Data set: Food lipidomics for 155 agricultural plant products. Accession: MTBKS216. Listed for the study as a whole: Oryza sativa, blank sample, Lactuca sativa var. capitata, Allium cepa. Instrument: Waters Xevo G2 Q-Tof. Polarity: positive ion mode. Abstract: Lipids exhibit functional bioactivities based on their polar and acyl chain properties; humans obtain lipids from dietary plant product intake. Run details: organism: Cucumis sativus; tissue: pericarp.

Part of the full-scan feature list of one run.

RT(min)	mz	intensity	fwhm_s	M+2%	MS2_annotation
5.06	680.477	1.2e4	7	-
5.06	830.668	1.1e4	7	15
5.06	721.505	7.5e3	7	-
5.06	722.514	6.2e3	7	-
5.06	708.505	2.0e3	7	-
5.10	610.538	1.5e5	7	10	DG 34:2, C37H68O5 [M+NH4]+
5.10	313.272	1.2e4	7	-
5.10	909.533	1.0e4	9	31
5.10	652.582	9.8e3	7	-
5.10	337.273	7.0e3	7	-
5.10	615.495	6.7e3	9	-
5.10	593.513	5.7e3	7	-
5.10	638.570	4.3e3	9	-
5.10	651.564	3.8e3	9	-
5.10	624.554	3.5e3	7	-
5.10	551.425	2.8e3	11	-
5.10	782.570	2.3e3	11	-
5.10	778.522	1.9e3	9	-
5.14	845.610	2.5e3	11	-
5.14	925.531	2.4e3	9	-
5.16	575.502	2.6e4	9	-
5.16	565.565	1.5e4	7	-
5.16	814.632	7.1e3	14	20
5.16	759.574	2.7e3	10	-
5.18	885.552	7.0e4	6	20
5.18	654.595	3.7e3	9	-
5.21	951.599	6.9e3	6	43
5.21	916.528	2.5e3	8	-
5.25	893.540	1.0e6	10	38
5.25	894.429	7.7e3	13	-
5.25	894.692	3.8e3	9	-
5.25	1340.304	3.1e3	6	-
5.25	895.887	2.6e3	5	-
5.29	892.533	9.0e4	9	-
5.29	937.533	3.6e3	9	31
5.32	844.685	7.1e4	8	17	C48H93NO10 [M+H]+
5.32	798.600	1.4e4	9	-	PE 40:3, C45H84NO8P [M+H]+
5.32	636.555	9.5e3	9	-
5.32	570.441	7.3e3	9	-
5.32	907.521	6.2e3	10	-
5.32	908.528	5.8e3	8	-
5.32	891.527	3.9e3	10	-
5.32	683.637	2.4e3	9	-
5.34	786.600	3.5e3	18	-
5.34	619.527	1.9e3	6	-
5.34	601.521	1.7e3	8	-
5.38	852.671	3.0e4	6	-
5.38	870.623	7.0e3	26	-
5.38	858.625	2.3e3	13	-
5.40	552.431	2.4e4	16	13
5.40	551.501	4.3e3	5	-
5.40	800.647	2.4e3	10	-
5.42	612.556	7.1e3	6	19
5.42	844.606	2.4e3	8	-
5.42	784.592	1.8e3	17	-
5.44	808.664	1.2e4	6	-	C48H90NO8+
5.44	758.567	5.7e3	34	-
5.44	638.606	4.4e3	6	-
5.44	784.577	1.9e3	17	-
5.44	664.620	1.7e3	8	-
5.46	826.676	4.5e4	6	27
5.46	668.618	5.4e3	5	-
5.46	778.537	2.0e3	35	-
5.48	535.429	1.5e4	12	-
5.48	814.629	1.0e4	11	-
5.48	749.619	3.5e3	6	-
5.48	993.755	1.8e3	9	-
5.48	784.657	1.8e3	5	-
5.51	840.660	6.8e3	8	-
5.51	974.730	5.6e3	7	100
5.51	1002.756	1.8e3	7	-
5.54	852.669	4.7e4	8	-
5.54	800.616	4.2e4	9	16	PE 40:2, C45H86NO8P [M+H]+
5.54	858.703	3.2e4	8	-	C49H95NO10 [M+H]+
5.54	812.614	1.1e4	9	-
5.54	1044.759	9.4e3	8	21
5.54	860.711	5.8e3	8	-
5.54	696.650	2.2e3	6	-
5.54	780.547	2.0e3	10	-
5.58	893.542	5.3e4	9	35
5.58	638.570	2.3e4	8	-	DG 36:2, C39H72O5 [M+NH4]+
5.58	872.575	6.7e3	17	-
5.58	952.592	2.2e3	9	-
5.62	892.534	6.8e3	10	-
5.62	866.686	4.0e3	8	-
5.64	872.637	4.3e3	10	-
5.64	551.421	3.8e3	18	-
5.64	603.530	3.0e3	7	-
5.64	670.634	2.1e3	5	-
5.64	810.675	2.0e3	11	-
5.64	641.630	1.7e3	6	-
5.65	854.685	1.3e5	6	19	C53H92NO7+
5.65	593.595	4.0e3	4	-
5.65	859.644	3.2e3	4	-
5.67	843.668	2.4e3	5	-
5.67	822.673	2.0e3	7	-
5.69	840.687	1.0e4	6	-	C49H95NO7P+
5.69	652.629	6.0e3	7	-
5.69	828.666	3.6e3	4	-
5.69	1576.178	1.8e3	4	-
5.71	682.632	1.2e5	6	13	C42H83NO5 [M+H]+
5.71	1044.773	7.1e3	6	-
5.71	915.564	4.6e3	7	-
5.71	704.615	1.7e3	6	-
5.72	1002.760	5.7e3	7	-
5.75	978.752	4.2e3	9	14
5.75	977.748	2.4e3	8	-
5.75	857.677	1.9e3	8	-
5.77	826.629	5.3e4	8	17	PE 42:3, C47H88NO8P [M+H]+
5.77	872.716	5.1e4	6	18	C50H97NO10 [M+H]+
5.77	816.644	1.0e4	12	-
5.77	756.552	4.2e3	42	-
5.77	710.661	3.9e3	6	-
5.77	780.553	2.6e3	17	-
5.77	894.698	2.4e3	6	-
5.77	843.654	2.2e3	14	-
5.77	1070.802	1.8e3	6	-
5.77	784.586	1.6e3	11	-
5.79	814.630	1.3e4	8	-	PE 41:2, C46H88NO8P [M+H]+
5.79	1046.774	1.3e4	7	21	DGDG 42:2, C57H104O15 [M+NH4]+
5.79	842.672	7.3e3	9	24
5.79	664.586	3.3e3	11	-
5.82	854.684	4.5e4	7	-	C53H92NO7+
5.82	869.554	7.6e3	6	-
5.82	887.564	6.9e3	10	17
5.86	1052.774	2.6e4	9	26
5.89	830.683	2.1e4	7	-	C51H88O7 [M+NH4]+
5.89	684.650	1.9e4	7	-	C42H86NO5+
5.89	802.630	2.7e3	9	-
5.89	690.498	1.7e3	13	-
5.92	517.294	6.3e3	9	-
5.95	666.637	5.8e4	7	12	C42H84NO4+
5.95	696.647	2.0e4	6	-
5.95	868.688	5.5e3	16	-
5.95	839.650	1.7e3	11	-
5.98	856.700	1.0e5	7	20	C53H94NO7+
5.98	798.637	1.5e4	7	-
5.98	1047.790	9.0e3	7	-
5.98	800.636	2.4e3	9	-
5.98	425.286	2.1e3	9	-
6.01	1072.795	3.3e3	8	31
6.04	840.647	1.1e4	12	-	PE 43:3, C48H90NO8P [M+H]+
6.04	818.679	6.8e3	7	-
6.04	979.754	2.7e3	7	-
6.07	828.644	8.1e4	8	-	PE 42:2, C47H90NO8P [M+H]+
6.07	830.677	7.7e4	6	-	C51H92NO7+
6.09	893.553	2.1e3	15	-
6.11	668.653	1.4e4	6	11
6.11	871.715	4.2e3	14	-
6.11	698.663	3.0e3	10	-
6.11	712.490	2.6e3	63	-
6.14	871.569	1.0e6	8	19
6.14	1030.789	6.2e3	7	26
6.14	844.692	5.8e3	9	13
6.14	870.573	2.5e3	12	-
6.14	1055.799	2.3e3	7	-
6.14	690.505	2.2e3	36	-
6.17	1022.786	1.7e4	7	-	C59H108NO12+
6.20	832.699	9.0e4	7	19	C51H90O7 [M+NH4]+
6.20	710.662	3.7e4	7	10
6.20	569.433	8.8e3	14	-
6.20	401.289	8.0e3	5	-
6.20	568.428	5.2e3	14	-
6.20	688.488	2.4e3	35	-
6.23	1048.799	1.0e4	8	25
6.23	870.692	5.1e3	17	-
6.23	165.126	2.0e3	13	-
6.27	854.662	1.4e4	11	-	PE 44:3, C49H92NO8P [M+H]+
6.27	1074.805	3.9e3	11	-
6.31	842.660	1.7e4	8	-	PE 43:2, C48H92NO8P [M+H]+
6.31	858.713	1.1e4	8	-
6.35	830.659	6.0e3	6	-
6.35	1030.790	4.6e3	5	-
6.37	1460.964	3.2e3	13	-
6.38	712.674	4.0e3	6	10
6.38	682.665	2.9e3	7	-
6.41	1461.959	2.5e3	18	-
6.42	832.239	1.8e3	4	69
6.44	1024.800	9.5e3	6	20
6.44	694.667	8.7e3	6	10
6.48	784.658	1.9e3	5	-
6.49	553.436	2.8e4	20	9
6.49	552.430	1.2e4	17	-
6.51	859.710	3.6e3	7	-
6.54	856.675	2.4e4	7	-	PE 44:2, C49H94NO8P [M+H]+
6.55	750.625	1.8e3	10	-
6.57	1058.820	3.9e3	6	-
6.57	1050.812	2.8e3	10	-
6.57	749.608	2.8e3	10	-
6.57	782.637	1.8e3	8	-
6.61	697.689	2.2e3	4	-
6.62	1462.974	5.3e3	10	40
6.63	1463.976	3.7e3	10	19
6.64	860.731	1.2e4	5	17
6.64	865.687	1.7e3	4	-
6.64	554.445	1.7e3	4	-
6.70	688.489	2.0e3	32	-
6.70	758.567	1.8e3	12	-
6.72	873.565	2.1e3	5	-
6.75	871.691	1.9e3	1	-
6.75	749.623	1.7e3	5	-
6.75	169.133	1.7e3	87	-
6.76	720.649	2.4e3	3	-
6.78	871.696	2.1e3	5	-
6.80	720.647	2.1e3	3	-
6.81	870.690	3.5e3	7	-
6.83	1052.828	2.2e3	4	-
6.84	1464.990	3.8e3	11	-
6.84	1008.809	1.6e3	4	-
6.85	858.693	3.0e3	6	-
6.86	1466.999	1.9e3	9	-
6.88	906.259	1.7e3	4	-
6.89	712.501	1.8e3	2	-
6.93	864.629	1.7e4	5	25
6.99	690.506	1.9e3	6	-
7.01	876.704	2.8e3	4	-
7.03	884.711	1.7e3	6	-
7.04	723.665	2.2e3	3	-
7.04	580.460	2.1e3	5	-
7.04	690.510	1.6e3	2	-
7.05	722.663	3.8e3	4	-
7.05	391.282	2.4e3	52	-
7.08	535.428	6.7e3	10	9
7.10	1467.003	2.1e3	16	-
7.11	840.683	4.9e3	4	20
7.11	882.693	2.2e3	6	-
7.13	812.652	8.2e4	6	19
7.13	854.691	1.4e4	6	19
7.13	853.681	1.3e4	6	-
7.13	795.628	1.2e4	6	-
7.13	197.080	6.1e3	6	-
7.13	699.588	5.6e3	5	-
7.13	903.527	4.0e3	5	-
7.13	826.666	2.3e3	4	-
7.13	688.490	1.9e3	18	-
7.13	817.611	1.9e3	4	-
7.16	768.665	3.6e4	6	17
7.16	859.538	9.0e3	8	-
7.16	690.504	1.9e3	15	-
7.19	857.537	6.5e3	8	-
7.19	750.631	6.3e3	8	-
7.19	895.680	5.1e3	6	21
7.22	890.723	2.4e5	9	22
7.22	932.762	2.6e4	6	15
7.22	931.749	1.8e4	6	-
7.22	918.755	7.5e3	9	24
7.22	960.768	3.8e3	6	-
7.22	904.743	3.6e3	6	22
7.22	1007.807	3.3e3	6	-
7.22	1020.834	2.1e3	6	-
7.22	911.650	1.8e3	4	46
7.29	878.724	3.6e3	4	-
7.30	594.478	3.8e3	11	-
7.30	840.706	3.1e3	4	26
7.30	536.435	2.1e3	4	-
7.32	651.403	1.7e3	4	-
7.35	391.282	1.8e3	28	-
7.37	866.723	6.4e3	5	21
7.45	962.775	3.7e3	8	-
7.45	913.675	1.9e3	7	-
7.48	892.737	3.2e5	6	21	TG 54:8, C57H94O6 [M+NH4]+
7.48	934.777	3.2e4	6	16
7.48	933.765	2.4e4	6	-
7.48	920.769	8.7e3	8	-
7.48	897.700	6.1e3	6	-
7.48	1008.830	4.5e3	8	-
7.48	906.753	3.3e3	7	-
7.48	1022.839	3.1e3	6	25
7.48	962.793	2.0e3	10	-
7.48	690.503	1.8e3	40	-
7.52	854.720	4.2e3	6	-
7.55	880.735	2.5e3	6	-
7.58	704.635	5.5e3	6	-
7.58	842.721	4.3e3	4	14
7.59	635.573	1.8e3	4	-
7.60	391.286	1.8e3	12	-
7.66	536.435	6.0e4	21	-
7.66	535.427	6.2e3	17	-
7.67	537.440	4.6e4	17	-
7.67	581.434	3.9e3	11	16
7.67	553.437	2.0e3	11	-
7.67	874.691	1.6e3	7	-
7.70	868.736	2.5e5	7	20	TG 52:6, C55H94O6 [M+NH4]+
7.70	910.774	2.2e4	7	-
7.70	909.762	1.9e4	7	-
7.70	694.612	7.7e3	7	-
7.70	984.820	2.6e3	7	-
7.73	894.752	1.8e5	7	22
7.73	936.791	1.6e4	7	-
7.73	935.779	1.2e4	7	-
7.73	922.781	4.5e3	7	-
7.73	899.709	3.0e3	6	-
7.73	964.801	2.7e3	5	-
7.73	898.753	2.1e3	11	-
7.73	712.491	1.8e3	61	-
7.73	688.488	1.8e3	24	-
7.77	407.366	1.7e3	8	-
7.77	908.759	1.6e3	8	-
7.79	607.543	4.6e3	6	-
7.79	835.750	1.9e3	6	-
7.83	880.713	6.3e3	7	-
7.84	706.650	5.6e3	11	15
7.84	882.739	2.6e3	9	-
7.84	920.771	2.5e3	8	-
7.84	921.759	2.4e3	8	-
7.86	766.647	4.2e5	6	18
7.86	749.621	1.1e4	6	23
7.86	808.690	8.9e3	7	-
7.86	794.682	4.8e3	6	15
7.86	771.605	4.3e3	6	21
7.86	844.739	3.9e3	7	-
7.86	780.668	2.9e3	6	-
7.89	855.519	1.9e4	7	100
7.95	875.707	5.9e3	7	14
7.95	884.769	3.1e3	7	22
7.95	891.684	2.4e3	8	-
7.95	391.281	1.8e3	28	-
7.97	870.751	2.4e5	6	20
7.97	912.790	2.4e4	7	-
7.97	911.777	1.7e4	7	-	C57H103N2O6+
7.97	986.837	4.1e3	7	-
7.97	940.798	4.0e3	5	-
7.97	871.568	1.8e3	17	-
7.97	926.794	1.7e3	8	-
8.00	897.771	2.3e4	7	-
8.00	687.602	3.0e3	13	-
8.00	944.814	2.3e3	7	-
8.00	885.764	1.8e3	9	-
8.02	696.630	2.1e3	4	-
8.11	896.767	3.2e4	5	-	TG 54:6, C57H98O6 [M+NH4]+
8.11	898.774	6.7e3	5	-
8.11	938.807	6.3e3	11	14
8.11	937.799	3.6e3	11	-
8.11	924.799	2.9e3	6	-
8.11	923.784	1.8e3	6	-
8.14	922.782	2.6e3	6	-
8.17	682.647	7.9e3	5	-
8.17	409.380	6.8e3	6	-
8.17	871.569	2.1e3	17	-
8.18	884.765	3.7e3	5	-
8.18	635.573	4.5e3	6	14
8.18	863.774	2.5e3	2	-
8.19	940.854	2.1e3	3	-
8.19	708.662	1.9e3	7	-
8.20	706.644	3.2e3	12	-
8.21	888.791	5.8e3	6	13
8.23	846.751	4.0e4	6	20	TG 50:3, C53H96O6 [M+NH4]+
8.23	887.780	5.3e3	6	-
8.23	607.542	2.2e3	6	-
8.24	872.767	7.1e4	5	21
8.24	988.858	1.7e3	8	-
8.26	914.806	1.1e4	6	22
8.26	913.794	6.9e3	5	-
8.26	877.723	3.0e3	5	17
8.26	901.801	2.2e3	7	-
8.26	942.808	2.2e3	6	-
8.34	797.735	1.7e3	4	-
8.34	796.736	3.2e3	8	12
8.36	672.627	5.6e3	6	-
8.39	898.782	3.4e4	5	19	C57H104NO6+
8.39	704.631	1.4e4	11	-	C48H82NO2+
8.39	939.811	5.0e3	5	-
8.41	940.824	5.3e3	6	-
8.41	926.824	3.5e3	5	-
8.43	762.713	2.5e3	4	-
8.45	822.752	3.0e3	6	-
8.45	763.715	2.0e3	4	-
8.51	890.808	5.6e3	5	21
8.51	889.797	4.4e3	5	-
8.52	848.767	3.4e4	6	21	TG 50:2, C53H98O6 [M+NH4]+
8.52	706.646	3.8e3	8	-
8.52	876.796	2.3e3	5	-
8.53	853.724	1.7e3	5	-
8.56	924.799	4.7e3	5	35
8.57	545.506	2.4e3	5	15
8.57	810.752	2.1e3	9	-
8.61	690.615	1.4e4	6	18	C47H80NO2+
8.61	673.589	5.1e3	5	-
8.62	395.367	3.5e3	6	-
8.63	836.765	1.7e3	9	27
8.64	635.573	2.4e3	6	-
8.65	994.859	2.8e3	5	37
8.65	915.807	2.0e3	5	-
8.66	874.783	1.2e4	6	19
8.67	916.822	2.4e3	3	-
8.68	900.797	1.0e4	7	29
8.73	704.630	2.1e4	8	-	C48H82NO2+
8.73	409.381	1.8e4	8	5
8.73	746.677	2.4e3	7	29
8.75	678.616	4.8e3	7	-
8.76	679.628	1.8e3	9	-
8.80	690.616	2.6e4	7	-	C47H80NO2+
8.80	673.590	7.1e3	8	17
8.80	824.765	4.3e3	6	-
8.80	395.365	4.2e3	8	-
8.80	1363.197	1.7e3	5	-
8.80	688.489	1.7e3	32	-
8.81	732.662	2.0e3	19	-
8.82	964.809	1.8e3	5	-
8.85	926.814	4.9e3	5	21
